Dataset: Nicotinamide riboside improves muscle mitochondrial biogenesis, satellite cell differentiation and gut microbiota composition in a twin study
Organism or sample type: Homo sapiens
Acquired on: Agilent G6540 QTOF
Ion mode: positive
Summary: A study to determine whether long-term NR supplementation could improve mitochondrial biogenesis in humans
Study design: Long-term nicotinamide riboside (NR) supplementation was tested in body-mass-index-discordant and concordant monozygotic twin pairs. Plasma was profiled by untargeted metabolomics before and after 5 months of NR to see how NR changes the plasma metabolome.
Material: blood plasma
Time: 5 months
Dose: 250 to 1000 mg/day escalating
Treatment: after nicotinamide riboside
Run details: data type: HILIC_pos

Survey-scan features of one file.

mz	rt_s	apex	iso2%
133.076	681	4.9e2	-
432.281	681	4.8e2	-
676.682	681	4.6e2	-
213.197	682	6.6e2	-
349.291	682	5.7e2	-
311.183	682	5.1e2	-
340.351	683	1.7e3	-
156.138	683	7.0e2	-
256.224	683	4.5e2	-
629.505	683	4.2e2	-
200.164	683	6.2e2	-
244.264	683	5.1e2	-
716.549	683	4.1e2	-
198.186	683	3.9e2	-
508.548	683	3.9e2	-
192.173	683	3.9e2	-
378.325	684	9.5e2	-
746.562	684	5.1e2	-
147.055	684	4.9e2	-
138.099	684	4.5e2	-
295.225	684	4.3e2	-
178.122	684	4.0e2	-
426.365	684	3.8e2	-
199.129	684	1.0e3	-
760.581	684	4.4e2	-
135.055	684	4.1e2	-
224.129	685	7.1e2	-
429.341	685	6.7e2	-
272.259	685	5.9e2	-
484.402	685	5.0e2	-
306.278	685	4.0e2	-
300.199	686	7.7e2	-
171.149	686	5.4e2	-
312.163	686	4.1e2	-
372.274	686	8.9e2	-
319.285	686	8.0e2	-
176.143	686	6.3e2	-
89.060	686	5.7e2	-
352.323	686	5.6e2	-
402.359	686	4.4e2	-
152.118	687	7.0e2	-
243.136	687	5.9e2	-
437.371	687	3.9e2	-
364.308	688	6.4e2	-
208.170	688	6.1e2	-
290.285	688	5.8e2	-
601.473	688	5.6e2	-
558.441	688	3.9e2	-
325.198	689	6.7e2	-
240.198	689	6.7e2	-
279.157	689	6.2e2	-
372.346	689	5.7e2	-
228.230	689	5.3e2	-
344.229	689	5.1e2	-
211.088	689	4.3e2	-
407.336	689	3.9e2	-
396.357	689	6.8e2	-
126.109	689	6.0e2	-
131.081	689	3.8e2	-
394.164	690	8.8e2	-
277.199	690	7.8e2	-
157.170	690	6.0e2	-
392.287	690	5.4e2	-
226.121	690	4.8e2	-
746.568	690	4.2e2	-
214.183	690	7.7e2	-
379.326	690	5.9e2	-
225.124	690	5.5e2	-
629.501	690	4.9e2	-
199.180	690	4.6e2	-
239.150	691	1.3e3	-
138.101	691	6.6e2	-
111.056	691	6.5e2	-
422.346	691	5.8e2	-
279.161	691	4.7e2	-
257.223	692	9.9e2	-
223.218	692	8.5e2	-
365.343	692	6.2e2	-
141.102	692	4.2e2	-
318.314	692	4.2e2	-
225.159	692	4.2e2	-
300.227	692	4.5e2	-
408.328	692	4.0e2	-
213.143	693	7.4e2	-
234.098	693	7.3e2	-
319.282	693	6.3e2	-
242.219	693	6.2e2	-
133.075	693	6.2e2	-
659.512	693	5.6e2	-
395.167	693	3.8e2	-
351.329	694	9.3e2	-
318.027	694	5.3e2	-
206.192	694	5.0e2	-
572.456	694	4.4e2	-
235.133	694	3.9e2	-
144.137	694	3.8e2	-
111.091	694	5.6e2	-
349.295	694	5.4e2	-
123.055	694	5.2e2	-
280.265	694	5.0e2	-
343.297	694	5.0e2	-
665.463	694	4.9e2	-
312.157	694	4.7e2	-
121.090	694	4.5e2	-
256.173	694	4.5e2	-
542.427	694	4.3e2	-
746.558	694	4.3e2	-
251.153	695	7.0e2	-
193.143	695	8.5e2	-
440.380	695	7.4e2	-
72.044	695	7.3e2	-
279.157	695	6.6e2	-
294.251	695	4.5e2	-
528.427	695	4.1e2	-
227.211	695	3.8e2	-
672.526	696	7.1e2	-
240.198	696	6.4e2	-
147.090	696	6.0e2	-
228.232	696	4.0e2	-
629.504	696	4.0e2	-
112.039	697	4.8e2	-
266.225	697	9.1e2	-
385.350	697	8.7e2	-
167.154	697	6.6e2	-
181.169	697	5.5e2	-
356.078	697	4.9e2	-
256.228	697	4.2e2	-
703.539	697	3.8e2	-
288.254	697	3.8e2	-
239.152	698	8.2e2	-
213.140	698	6.7e2	-
195.185	698	5.9e2	-
344.231	698	4.7e2	-
200.199	698	4.5e2	-
498.400	699	5.6e2	-
172.133	699	5.0e2	-
225.121	699	4.0e2	-
107.070	700	5.1e2	-
211.170	700	5.0e2	-
440.381	700	4.7e2	-
283.174	700	4.6e2	-
408.331	700	7.8e2	-
252.207	700	6.3e2	-
311.186	700	5.4e2	-
369.348	700	5.3e2	-
163.132	700	3.8e2	-
351.330	701	9.0e2	-
352.319	701	6.5e2	-
230.174	701	5.2e2	-
354.339	701	5.2e2	-
150.076	701	4.7e2	-
92.933	701	6.9e2	-
209.163	701	6.1e2	-
454.375	701	5.4e2	-
392.288	701	4.5e2	-
178.123	701	4.2e2	-
315.114	702	4.3e2	-
462.322	703	6.7e2	-
484.404	703	6.0e2	-
131.080	703	5.5e2	-
198.185	703	5.1e2	-
228.229	703	5.0e2	-
676.679	703	4.3e2	-
372.345	703	4.0e2	-
289.292	703	6.5e2	-
169.087	703	6.0e2	-
235.131	703	5.8e2	-
216.195	703	5.6e2	-
128.107	703	4.8e2	-
133.076	704	7.3e2	-
152.117	704	5.8e2	-
62.929	704	5.5e2	-
306.277	704	4.4e2	-
199.129	705	1.0e3	-
255.208	705	4.2e2	-
152.100	705	4.0e2	-
325.203	705	9.3e2	-
484.410	705	6.2e2	-
366.318	705	5.5e2	-
125.070	705	4.7e2	-
208.167	705	4.0e2	-
337.326	706	8.8e2	-
145.076	706	5.2e2	-
144.136	706	5.1e2	-
256.263	706	5.0e2	-
197.155	706	4.0e2	-
453.346	706	3.9e2	-
229.198	706	1.2e3	-
237.232	706	9.7e2	-
313.329	706	5.7e2	-
272.258	706	5.0e2	-
343.292	706	4.4e2	-
126.110	706	4.2e2	-
223.986	706	4.2e2	-
178.159	707	9.0e2	-
601.475	707	5.0e2	-
112.039	707	4.2e2	-
572.456	707	4.2e2	-
127.086	708	5.5e2	-
256.176	708	4.9e2	-
111.055	708	4.6e2	-
225.121	708	5.1e2	-
382.327	708	4.2e2	-
225.161	708	4.0e2	-
213.144	709	7.1e2	-
300.201	709	6.7e2	-
309.224	709	5.1e2	-
156.138	709	4.8e2	-
296.260	709	3.9e2	-
369.346	709	5.9e2	-
133.080	709	5.1e2	-
496.339	709	4.1e2	-
528.430	710	6.8e2	-
786.203	710	3.8e2	-
279.160	711	9.2e2	-
124.038	711	8.0e2	-
354.335	711	7.9e2	-
183.112	711	6.8e2	-
392.288	711	6.1e2	-
484.401	711	5.6e2	-
349.295	711	5.1e2	-
422.346	711	4.6e2	-
426.363	711	4.4e2	-
134.071	711	4.2e2	-
122.080	712	1.1e3	-
172.095	712	5.4e2	-
225.195	712	5.1e2	-
141.102	712	4.7e2	-
133.082	712	4.7e2	-
197.128	712	4.6e2	-
294.255	712	4.4e2	-
378.325	712	1.1e3	-
123.056	712	7.4e2	-
172.169	712	6.7e2	-
211.168	712	6.1e2	-
111.091	712	4.7e2	-
542.423	712	4.2e2	-
239.149	713	1.3e3	-
147.054	713	5.3e2	-
184.143	713	5.0e2	-
211.143	713	4.7e2	-
155.117	713	4.3e2	-
343.295	714	4.7e2	-
572.458	714	4.4e2	-
223.177	714	4.2e2	-
209.200	714	3.9e2	-
149.070	714	5.0e2	-
196.146	714	4.8e2	-
356.190	714	4.2e2	-
305.267	714	4.1e2	-
391.342	715	1.0e3	-
243.207	715	8.7e2	-
309.297	715	7.9e2	-
280.237	715	5.0e2	-
454.376	715	4.9e2	-
199.130	716	1.1e3	-
381.340	716	7.9e2	-
300.202	716	6.8e2	-
319.283	716	5.9e2	-
629.502	716	5.3e2	-
708.509	716	4.9e2	-
224.132	716	5.2e2	-
92.933	716	5.2e2	-
496.344	716	4.1e2	-
322.285	717	1.1e3	-
227.210	717	4.7e2	-
181.170	717	4.6e2	-
107.069	717	4.2e2	-
149.023	717	3.8e2	-
372.348	717	6.6e2	-
453.342	717	4.9e2	-
198.185	717	4.5e2	-
228.230	717	4.4e2	-
294.250	717	3.9e2	-
421.354	717	3.9e2	-
114.064	718	7.2e2	-
383.399	718	5.9e2	-
256.265	718	5.2e2	-
429.340	718	5.1e2	-
172.097	718	4.7e2	-
125.071	718	4.4e2	-
306.277	718	4.3e2	-
202.179	718	4.0e2	-
496.340	719	5.0e2	-
256.172	719	4.8e2	-
410.370	719	4.4e2	-
288.254	719	4.4e2	-
352.321	719	7.3e2	-
89.060	719	7.1e2	-
223.216	719	6.7e2	-
356.076	719	6.4e2	-
244.263	719	4.6e2	-
208.137	719	3.8e2	-
364.306	720	6.3e2	-
280.241	720	4.9e2	-
147.092	720	4.3e2	-
422.351	720	7.3e2	-
169.131	720	5.4e2	-
410.348	720	5.2e2	-
230.175	720	5.1e2	-
279.161	720	4.6e2	-
256.226	720	4.2e2	-
372.270	721	7.9e2	-
309.301	721	6.9e2	-
268.228	721	6.1e2	-
137.071	721	6.1e2	-
392.295	721	5.5e2	-
211.101	721	4.9e2	-
520.340	721	4.9e2	-
542.429	721	4.3e2	-
508.547	721	4.1e2	-
213.144	722	8.4e2	-
199.180	722	5.2e2	-
267.205	722	3.9e2	-
201.103	722	3.9e2	-
214.181	722	1.0e3	-
347.316	722	9.2e2	-
585.475	722	7.3e2	-
133.076	722	7.0e2	-
410.341	722	4.2e2	-
245.195	723	7.1e2	-
372.276	723	5.0e2	-
111.055	723	4.9e2	-
406.205	723	4.1e2	-
484.405	723	6.8e2	-
156.138	723	6.7e2	-
198.158	723	6.5e2	-
172.096	723	5.8e2	-
315.112	723	4.5e2	-
185.165	723	4.2e2	-
354.337	724	5.4e2	-
563.467	724	4.4e2	-
244.262	724	4.3e2	-
180.100	724	4.0e2	-
224.132	725	5.9e2	-
167.117	725	5.4e2	-
341.135	725	4.1e2	-
256.263	726	5.8e2	-
230.176	726	5.4e2	-
311.192	726	4.6e2	-
228.231	726	4.5e2	-
211.167	727	5.5e2	-
256.225	727	4.6e2	-
454.376	727	4.7e2	-
83.060	727	4.5e2	-
131.163	728	6.1e2	-
147.055	728	5.2e2	-
184.143	728	4.2e2	-
337.142	728	4.0e2	-
352.321	728	6.8e2	-
172.133	728	4.2e2	-
234.097	729	9.0e2	-
213.147	729	6.1e2	-
216.194	729	6.0e2	-
155.117	729	5.4e2	-
208.134	729	4.3e2	-
224.129	730	7.3e2	-
169.088	730	6.8e2	-
126.111	730	5.3e2	-
422.346	730	4.3e2	-
256.175	730	4.0e2	-
74.096	730	5.0e2	-
392.292	730	4.3e2	-
127.086	730	4.2e2	-
111.056	730	4.2e2	-
572.457	731	4.4e2	-
629.501	731	4.4e2	-
214.253	731	3.8e2	-
425.366	731	1.2e3	-
566.569	731	7.3e2	-
200.165	731	5.9e2	-
746.560	731	5.2e2	-
452.356	731	4.4e2	-
170.130	731	4.2e2	-
156.137	732	4.1e2	-
440.383	733	6.3e2	-
272.258	733	5.3e2	-
182.986	733	4.6e2	-
306.280	733	6.1e2	-
138.102	733	5.5e2	-
213.143	734	9.4e2	-
396.356	734	6.4e2	-
92.933	734	6.4e2	-
251.186	734	5.6e2	-
422.353	734	5.3e2	-
349.294	734	4.0e2	-
133.076	734	7.2e2	-
319.282	734	5.8e2	-
199.180	734	4.9e2	-
172.098	735	6.3e2	-
167.117	735	4.4e2	-
337.323	736	7.1e2	-
354.334	736	6.5e2	-
185.164	736	5.8e2	-
283.278	736	4.8e2	-
121.088	736	4.1e2	-
163.127	736	4.0e2	-
226.120	736	5.8e2	-
235.132	736	5.1e2	-
112.039	736	5.0e2	-
